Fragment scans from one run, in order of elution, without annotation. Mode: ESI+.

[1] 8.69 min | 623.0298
623.0314 (100), 540.0067 (70), 477.9904 (37), 393.9695 (33), 413.9774 (26), 331.9521 (25), 455.9880 (25), 558.0171 (24), 475.9917 (21), 351.9614 (17), 415.9727 (16), 289.9427 (13), 541.0042 (12), 291.9394 (10), 125.9899 (9), 274.9322 (9), 269.9375 (9), 353.9561 (8)

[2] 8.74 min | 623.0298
623.0295 (100), 540.0056 (83), 477.9875 (37), 393.9703 (37), 475.9928 (31), 455.9860 (27), 331.9550 (27), 558.0166 (27), 351.9582 (22), 413.9783 (21), 289.9436 (15), 415.9713 (15), 269.9355 (14), 291.9384 (11), 457.9829 (10), 333.9495 (10), 248.9798 (9), 329.9607 (8)

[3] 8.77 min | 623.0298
623.0302 (100), 540.0046 (71), 393.9698 (43), 477.9886 (39), 558.0170 (29), 415.9726 (23), 413.9771 (22), 455.9875 (21), 475.9931 (21), 331.9525 (19), 351.9617 (17), 289.9446 (13), 269.9379 (11), 274.9310 (10), 125.9908 (10), 329.9595 (10), 395.9679 (9)

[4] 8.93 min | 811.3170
409.1628 (100), 425.1378 (69), 410.1648 (23), 426.1400 (16), 427.1370 (5), 411.1680 (3)

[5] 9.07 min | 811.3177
409.1619 (100), 425.1376 (83), 410.1652 (25), 426.1413 (17), 427.1384 (8), 411.1684 (4)

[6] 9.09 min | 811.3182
409.1618 (100), 425.1377 (71), 410.1652 (25), 426.1422 (15), 427.1397 (5), 411.1677 (3)

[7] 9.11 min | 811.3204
409.1614 (100), 425.1445 (54), 410.1647 (24), 426.1480 (12), 427.1400 (3), 411.1702 (3)

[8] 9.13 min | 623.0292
623.0303 (100), 540.0064 (77), 477.9890 (48), 475.9942 (38), 393.9718 (37), 558.0160 (33), 455.9884 (30), 331.9539 (30), 413.9756 (26), 415.9718 (21), 409.1628 (18), 289.9438 (17), 351.9594 (16), 269.9359 (14), 125.9912 (14), 291.9378 (12), 333.9487 (11), 287.9455 (9)

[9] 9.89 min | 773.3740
331.1305 (100), 387.1929 (99), 388.1967 (18), 332.1337 (14), 175.0153 (11), 119.0489 (8), 231.0775 (7), 267.1236 (7), 275.0685 (7), 773.3749 (5), 101.0590 (3), 105.0700 (3), 389.1985 (2), 83.0486 (2)

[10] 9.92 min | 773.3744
387.1922 (100), 331.1298 (99), 388.1960 (19), 332.1338 (16), 175.0146 (13), 231.0768 (8), 119.0489 (8), 275.0677 (7), 267.1221 (5), 773.3763 (4), 83.0483 (3), 389.1982 (3), 101.0586 (2), 333.1377 (2)

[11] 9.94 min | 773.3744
387.1922 (100), 331.1303 (97), 388.1967 (18), 332.1341 (16), 175.0150 (13), 231.0777 (9), 119.0482 (7), 267.1227 (6), 773.3771 (5), 275.0664 (5), 389.1957 (3), 101.0592 (3), 83.0486 (2)

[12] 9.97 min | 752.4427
366.2612 (100), 367.2641 (21), 366.2249 (16), 437.1931 (13), 409.1747 (11), 194.1171 (3), 438.1967 (3), 178.1200 (3)

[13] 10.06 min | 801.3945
119.0849 (100), 135.0800 (47), 415.2112 (40), 281.1385 (11), 387.1939 (10), 416.2139 (9), 331.1294 (9), 120.0884 (9), 129.0541 (7), 147.0646 (6), 299.1485 (5), 107.0861 (4), 69.0329 (4), 111.0443 (4), 437.1929 (3), 165.0761 (3)

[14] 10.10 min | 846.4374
437.1931 (100), 119.0850 (95), 415.2113 (51), 135.0799 (30), 432.2370 (24), 416.2144 (13), 281.1376 (10), 120.0884 (9), 147.0650 (6), 129.0539 (6), 433.2396 (5), 300.1114 (4), 136.0835 (4), 438.1950 (2), 233.0744 (2), 282.1423 (2), 107.0851 (2)

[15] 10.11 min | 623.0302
623.0323 (100), 540.0065 (90), 393.9702 (45), 477.9903 (43), 558.0171 (35), 331.9541 (32), 475.9932 (32), 455.9882 (27), 415.9728 (21), 413.9745 (20), 351.9606 (18), 289.9426 (17), 125.9916 (16), 269.9376 (14), 119.0842 (13), 541.0117 (13)

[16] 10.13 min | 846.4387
119.0849 (100), 437.1937 (97), 415.2115 (53), 135.0801 (34), 432.2378 (26), 416.2153 (16), 281.1376 (11), 433.2404 (8), 120.0887 (8), 147.0652 (7), 129.0542 (5), 438.1968 (3), 282.1432 (2), 69.0334 (2), 136.0842 (2), 417.2177 (2)

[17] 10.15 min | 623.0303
623.0303 (100), 540.0063 (79), 477.9891 (50), 393.9709 (44), 475.9929 (34), 455.9887 (29), 558.0159 (29), 331.9539 (23), 415.9729 (21), 413.9768 (19), 289.9428 (18), 290.9265 (16), 351.9593 (16), 269.9352 (14), 119.0852 (12), 291.9398 (11), 125.9921 (9)

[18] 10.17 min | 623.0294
623.0304 (100), 540.0065 (78), 477.9889 (46), 393.9706 (44), 475.9938 (37), 558.0167 (28), 415.9721 (26), 455.9861 (25), 351.9583 (24), 331.9541 (22), 413.9763 (19), 119.0850 (15), 289.9433 (14), 269.9377 (13), 291.9390 (11), 125.9906 (11)

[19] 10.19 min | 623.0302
623.0314 (100), 540.0059 (81), 477.9894 (44), 393.9707 (39), 475.9923 (31), 455.9889 (25), 558.0179 (24), 413.9784 (22), 331.9535 (22), 351.9602 (20), 415.9754 (17), 289.9421 (16), 125.9908 (14), 457.9836 (14), 269.9363 (13), 353.9559 (10)

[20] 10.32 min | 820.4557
406.2561 (100), 437.1931 (86), 438.1955 (22), 407.2590 (21), 439.1956 (3), 408.2613 (3)

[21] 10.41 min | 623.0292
623.0317 (100), 540.0065 (85), 477.9906 (45), 393.9706 (41), 558.0174 (32), 475.9931 (30), 455.9880 (29), 331.9537 (28), 413.9784 (25), 415.9727 (16), 269.9374 (13), 289.9451 (13), 351.9598 (12), 125.9910 (12)

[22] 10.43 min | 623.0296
623.0305 (100), 540.0061 (69), 477.9896 (42), 393.9689 (36), 455.9879 (27), 475.9936 (26), 331.9527 (23), 558.0168 (19), 413.9751 (16), 415.9744 (15), 351.9583 (15), 125.9912 (14), 269.9370 (14), 289.9426 (12), 290.9284 (12)

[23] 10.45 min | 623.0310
623.0317 (100), 540.0065 (69), 477.9904 (34), 558.0167 (34), 393.9706 (31), 413.9780 (27), 475.9949 (26), 331.9524 (23), 455.9873 (22), 415.9725 (19), 351.9590 (15), 289.9432 (13), 291.9387 (11), 269.9359 (10), 125.9902 (10), 329.9570 (9)

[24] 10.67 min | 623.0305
623.0310 (100), 540.0060 (84), 393.9706 (49), 477.9893 (46), 455.9877 (35), 475.9935 (33), 413.9763 (28), 558.0167 (28), 331.9545 (27), 289.9430 (24), 415.9721 (20), 351.9619 (18)

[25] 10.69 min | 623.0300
623.0313 (100), 540.0062 (78), 393.9701 (41), 477.9869 (40), 475.9930 (31), 331.9543 (24), 455.9875 (23), 558.0168 (22), 413.9779 (20), 415.9742 (20), 351.9595 (17), 289.9435 (14), 269.9369 (13)

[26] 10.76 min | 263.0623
263.0634 (100), 236.0521 (14), 119.0492 (6), 231.0923 (5)

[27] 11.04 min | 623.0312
623.0306 (100), 540.0067 (96), 393.9708 (49), 477.9888 (47), 475.9914 (43), 558.0168 (34), 455.9865 (33), 413.9764 (30), 351.9622 (24), 331.9543 (24), 281.0994 (22), 415.9744 (22), 125.9907 (16), 289.9414 (15), 269.9376 (15), 367.1357 (12), 195.0632 (10)

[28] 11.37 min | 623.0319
623.0320 (100), 540.0053 (71), 393.9699 (37), 477.9895 (34), 455.9877 (32), 475.9943 (28), 558.0185 (27), 331.9540 (25), 289.9434 (24), 415.9741 (24), 413.9770 (17), 351.9604 (14)

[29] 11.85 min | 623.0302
623.0316 (100), 540.0070 (84), 477.9912 (40), 393.9708 (35), 475.9943 (29), 558.0179 (29), 413.9747 (26), 331.9539 (24), 351.9599 (23), 455.9894 (21), 289.9437 (21), 125.9917 (17)

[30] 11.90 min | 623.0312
623.0314 (100), 540.0051 (87), 393.9703 (47), 477.9901 (47), 455.9869 (36), 475.9954 (32), 331.9531 (27), 413.9753 (24), 558.0160 (22), 415.9738 (21), 289.9427 (20), 269.9368 (16), 351.9598 (15), 125.9921 (14)

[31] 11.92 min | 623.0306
623.0305 (100), 540.0065 (80), 393.9704 (40), 477.9911 (38), 475.9935 (31), 455.9865 (30), 331.9539 (28), 413.9757 (26), 558.0159 (25), 415.9727 (20), 289.9445 (18), 351.9598 (18), 269.9370 (12), 125.9926 (12)

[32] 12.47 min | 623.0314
623.0309 (100), 540.0062 (67), 477.9887 (32), 393.9711 (29), 558.0161 (25), 475.9946 (24), 455.9872 (23), 331.9537 (19), 413.9771 (19), 289.9429 (18), 415.9735 (17), 269.9369 (14), 115.0871 (13), 351.9615 (13), 125.9912 (12), 291.9404 (9)

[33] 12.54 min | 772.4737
494.3226 (100), 353.3048 (90), 495.3262 (24), 354.3090 (22), 476.3126 (9), 322.3107 (8), 216.0628 (5), 155.0098 (5), 496.3288 (4)

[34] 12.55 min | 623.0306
623.0325 (100), 540.0061 (64), 477.9891 (34), 393.9712 (31), 455.9874 (27), 475.9935 (26), 558.0223 (23), 331.9555 (23), 115.0869 (20), 415.9726 (17), 413.9773 (17), 345.2047 (14), 351.9601 (12)

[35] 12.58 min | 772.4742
494.3232 (100), 353.3052 (91), 495.3273 (27), 354.3091 (19), 322.3099 (8), 155.0103 (7), 476.3137 (6), 216.0648 (5), 279.2692 (4), 173.0206 (3)

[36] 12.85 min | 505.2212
105.0698 (100), 353.3042 (20), 119.0494 (11), 106.0734 (6), 295.3125 (5), 265.1073 (5), 490.3280 (4), 76.0756 (3), 111.0434 (3), 136.0518 (3), 129.0551 (2), 103.0549 (2), 79.0547 (2)

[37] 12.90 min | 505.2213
105.0698 (100), 353.3055 (26), 119.0491 (18), 106.0733 (8), 295.3111 (5), 265.1065 (4), 505.2202 (4), 490.3281 (4), 79.0541 (3), 111.0449 (3)

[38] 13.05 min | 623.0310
623.0312 (100), 540.0051 (76), 477.9887 (48), 393.9715 (45), 455.9876 (30), 475.9970 (30), 558.0188 (28), 415.9725 (24), 115.0860 (23), 331.9546 (23), 351.9613 (20), 413.9759 (17), 269.9371 (14), 289.9428 (14), 125.9903 (12)

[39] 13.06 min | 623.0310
623.0319 (100), 540.0068 (74), 393.9712 (41), 558.0158 (37), 477.9889 (35), 455.9886 (33), 475.9922 (28), 115.0862 (27), 331.9543 (27), 413.9777 (26), 415.9722 (22), 289.9424 (21), 351.9573 (14), 269.9377 (13)

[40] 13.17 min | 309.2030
309.2035 (100), 221.1513 (2)

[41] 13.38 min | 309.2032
309.2031 (100), 221.1514 (3)

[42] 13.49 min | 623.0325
623.0320 (100), 540.0070 (78), 477.9923 (40), 393.9711 (36), 115.0870 (33), 558.0172 (30), 475.9972 (27), 455.9901 (26), 415.9737 (23), 413.9760 (23), 331.9536 (18), 351.9602 (15), 125.9929 (14)

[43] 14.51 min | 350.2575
350.2580 (100), 335.2956 (47), 131.0026 (26), 295.1929 (23), 112.0282 (22), 313.2755 (21), 95.0862 (21), 109.1012 (16)

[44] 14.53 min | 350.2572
350.2569 (100), 335.2933 (59), 131.0019 (49), 95.0847 (31), 313.2742 (27), 295.1959 (27), 239.2360 (25), 313.2051 (23), 81.0697 (22), 112.0283 (22), 109.1008 (22)

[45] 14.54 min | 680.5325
353.2662 (100), 354.2699 (13), 350.2584 (12), 515.3947 (8), 350.7603 (5), 515.8966 (5), 115.0866 (4), 231.1430 (3), 516.3988 (2), 351.2614 (2), 351.2999 (1)

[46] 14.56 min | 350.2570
350.2572 (100), 131.0016 (53), 335.2940 (29), 95.0857 (27), 295.1928 (27), 313.2070 (20), 112.0273 (18)

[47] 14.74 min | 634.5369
353.2658 (100), 304.2608 (38), 354.2694 (19), 305.2640 (9), 355.2736 (2), 301.1401 (2)

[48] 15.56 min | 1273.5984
637.3054 (100), 1273.6017 (37), 638.3084 (35), 581.2425 (14), 639.3116 (7), 582.2468 (4)

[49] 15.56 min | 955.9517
637.3052 (100), 638.3085 (36), 581.2427 (30), 582.2465 (10), 639.3121 (7), 525.1804 (3), 583.2485 (2), 393.0850 (1), 640.3146 (1)

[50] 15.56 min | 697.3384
637.3044 (100), 581.2434 (50), 638.3083 (39), 393.0869 (34), 337.0246 (27), 525.1804 (25), 582.2452 (17), 659.2877 (16), 639.3120 (7), 147.1165 (7), 526.1834 (6), 394.0894 (6), 469.1198 (5), 239.0464 (5), 338.0272 (4), 583.2519 (4), 189.1637 (3)

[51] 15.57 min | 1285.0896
637.3058 (100), 659.2872 (74), 1273.6007 (53), 638.3073 (37), 1274.6050 (36), 1285.0922 (31), 660.2891 (27), 1275.6094 (15), 966.4438 (13), 966.9462 (12), 581.2442 (10), 967.4467 (9), 639.3091 (7), 661.2938 (5)

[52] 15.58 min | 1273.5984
637.3059 (100), 638.3091 (35), 1273.6023 (30), 581.2427 (13), 639.3117 (7), 582.2467 (4), 637.6351 (1)

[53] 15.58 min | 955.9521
637.3053 (100), 638.3088 (37), 581.2430 (31), 582.2469 (10), 639.3113 (7), 525.1810 (2), 583.2490 (2), 640.3149 (1), 393.0861 (1)

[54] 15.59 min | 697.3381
637.3046 (100), 581.2432 (39), 393.0876 (32), 638.3062 (32), 525.1812 (23), 337.0244 (22), 582.2471 (13), 659.2872 (12), 147.1164 (11), 639.3108 (7), 526.1859 (5), 469.1182 (5), 394.0891 (5), 239.0480 (5), 295.1100 (4), 338.0258 (3)

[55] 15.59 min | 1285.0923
637.3055 (100), 659.2873 (73), 1273.6010 (49), 638.3086 (41), 1274.6053 (34), 1285.0908 (28), 660.2915 (27), 966.9438 (15), 1275.6121 (13), 966.4427 (13), 581.2436 (11), 967.4446 (9), 639.3127 (8), 661.2943 (7), 967.9460 (4)

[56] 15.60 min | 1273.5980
637.3058 (100), 638.3094 (39), 1273.6035 (28), 581.2428 (15), 639.3116 (8), 582.2460 (5), 637.6340 (1)

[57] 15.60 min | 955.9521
637.3051 (100), 638.3088 (37), 581.2431 (31), 582.2457 (10), 639.3112 (8), 525.1805 (3), 583.2502 (2), 640.3148 (1), 393.0858 (1)

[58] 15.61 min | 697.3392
637.3047 (100), 581.2427 (38), 393.0868 (37), 638.3087 (33), 525.1812 (24), 337.0239 (24), 582.2449 (12), 659.2863 (11), 526.1836 (8), 147.1170 (8), 639.3137 (7), 394.0917 (4), 239.0466 (4), 469.1154 (4), 338.0286 (4), 295.1112 (3), 660.2905 (3)

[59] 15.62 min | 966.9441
637.3052 (100), 659.2875 (78), 966.9443 (72), 638.3082 (33), 581.2437 (31), 660.2898 (28), 582.2486 (9), 639.3093 (7), 661.2943 (6)

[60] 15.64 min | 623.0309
621.3099 (100), 433.1537 (30), 623.0313 (22), 540.0067 (16), 565.2483 (13), 83.0487 (10), 477.9884 (9), 393.9707 (8), 434.1578 (8), 147.1165 (7), 455.9872 (7), 558.0175 (6), 253.1350 (6), 475.9937 (5), 566.2507 (5), 331.9552 (4), 415.9725 (4), 413.9770 (4), 227.0474 (3), 415.1438 (3), 289.9447 (3), 125.9907 (3)

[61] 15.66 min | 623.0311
621.3090 (100), 433.1538 (33), 623.0327 (30), 540.0065 (22), 565.2475 (13), 477.9903 (12), 83.0488 (11), 147.1167 (9), 475.9947 (9), 393.9710 (9), 558.0173 (8), 434.1578 (7), 331.9533 (7), 413.9772 (6), 455.9900 (6), 566.2534 (6), 351.9605 (5), 415.9720 (5), 253.1356 (5), 283.1096 (4), 289.9440 (3), 269.9360 (3)

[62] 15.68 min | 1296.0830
659.2875 (100), 1296.0850 (41), 660.2914 (37), 977.9353 (21), 977.4343 (21), 978.4384 (13), 661.2947 (7), 637.3071 (7), 978.9387 (5), 1293.5887 (4), 659.7896 (4), 1293.0845 (4), 1294.0889 (3), 638.3109 (3), 975.4532 (2), 979.4398 (2), 1292.5750 (2), 974.9519 (2), 662.2972 (1), 975.9556 (1)

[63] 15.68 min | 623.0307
621.3100 (100), 623.0314 (31), 433.1542 (29), 540.0065 (26), 565.2482 (15), 477.9895 (14), 393.9708 (12), 475.9946 (11), 83.0487 (11), 558.0164 (8), 455.9876 (8), 331.9543 (8), 413.9760 (7), 415.9723 (7), 434.1586 (7), 147.1168 (6), 351.9599 (6), 289.9429 (5), 566.2516 (5), 253.1355 (5), 541.0085 (4), 269.9377 (4)

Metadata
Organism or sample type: Burkholderia cenocepacia
Acquired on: impact II
Preparation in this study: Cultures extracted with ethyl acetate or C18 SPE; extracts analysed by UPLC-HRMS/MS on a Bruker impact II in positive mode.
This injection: medium: M9 minimal medium; extract: ethyl acetate; method: positive mode, impact II; strain: J2315
Title: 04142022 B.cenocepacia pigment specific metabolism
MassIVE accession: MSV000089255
